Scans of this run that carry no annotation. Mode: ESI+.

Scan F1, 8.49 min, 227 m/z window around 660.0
454.3470:4 453.3437:13 183.1940:14 182.1905:100 182.1546:3 133.0861:3 100.1156:19 89.0659:5 83.0931:8 55.0546:4

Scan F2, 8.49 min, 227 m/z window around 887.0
453.3442:82 210.1492:43 182.1907:29 164.9208:59 114.8932:27 112.8959:64 111.0442:30 96.9252:28 89.0659:100 87.0501:47

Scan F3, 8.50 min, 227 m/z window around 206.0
182.1906:34 100.1156:100 95.0535:13 91.0595:14 83.0931:42 79.0591:12 67.0544:8 65.0388:11 55.0546:42 53.0390:9

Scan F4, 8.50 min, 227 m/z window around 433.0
182.1542:19 111.0442:14 101.1178:6 100.1155:100 100.0792:13 98.0999:6 83.0931:31 83.0567:9 82.0727:14 55.0546:98

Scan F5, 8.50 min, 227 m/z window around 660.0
454.3471:3 453.3438:12 183.1940:13 182.1905:100 182.1548:2 100.1156:17 89.0659:3 83.0932:8 55.0546:3

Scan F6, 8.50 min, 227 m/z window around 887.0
453.3443:84 210.1493:44 182.1907:44 164.9210:68 114.8932:33 112.8959:74 100.1157:32 96.9253:41 89.0659:100 87.0502:50

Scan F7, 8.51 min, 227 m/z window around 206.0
182.1906:49 100.1156:100 95.0536:11 91.0595:13 83.0931:55 79.0591:10 67.0544:8 65.0388:9 55.0546:45 53.0390:8

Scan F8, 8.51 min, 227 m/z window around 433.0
182.1542:19 111.0442:14 101.1179:6 100.1156:100 100.0792:12 98.0999:6 83.0931:34 83.0568:10 82.0727:14 55.0546:95

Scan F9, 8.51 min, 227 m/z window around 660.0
454.3470:4 453.3437:13 183.1939:13 182.1905:100 100.1156:14 89.0659:2 83.0931:7 55.0546:2

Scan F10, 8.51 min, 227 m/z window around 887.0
453.3439:81 210.1495:48 182.1906:71 164.9210:67 133.0861:34 112.8959:90 111.0442:37 96.9252:39 89.0659:100 87.0501:46

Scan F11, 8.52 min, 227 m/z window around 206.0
182.1905:52 100.1156:100 95.0535:11 91.0595:13 83.0931:59 79.0591:10 67.0544:7 65.0388:9 55.0546:50 53.0390:7

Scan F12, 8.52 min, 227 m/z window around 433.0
182.1541:19 111.0441:14 101.1179:6 100.1155:100 100.0792:12 98.0999:6 83.0931:30 83.0567:9 82.0726:14 55.0546:96

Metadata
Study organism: Air samples (PM2.5)
Instrument: Q Exactive HF-X
Preparation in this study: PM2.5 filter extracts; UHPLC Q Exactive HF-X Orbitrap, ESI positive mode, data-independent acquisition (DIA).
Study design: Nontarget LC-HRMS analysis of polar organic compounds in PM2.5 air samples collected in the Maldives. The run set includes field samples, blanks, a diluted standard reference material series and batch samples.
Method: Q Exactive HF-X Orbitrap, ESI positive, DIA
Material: PM2.5 air sample
Setting: ambient air, Maldives
Project: MCOH LC-Orbitrap HRMS ESI+ POC Dataset
Accession: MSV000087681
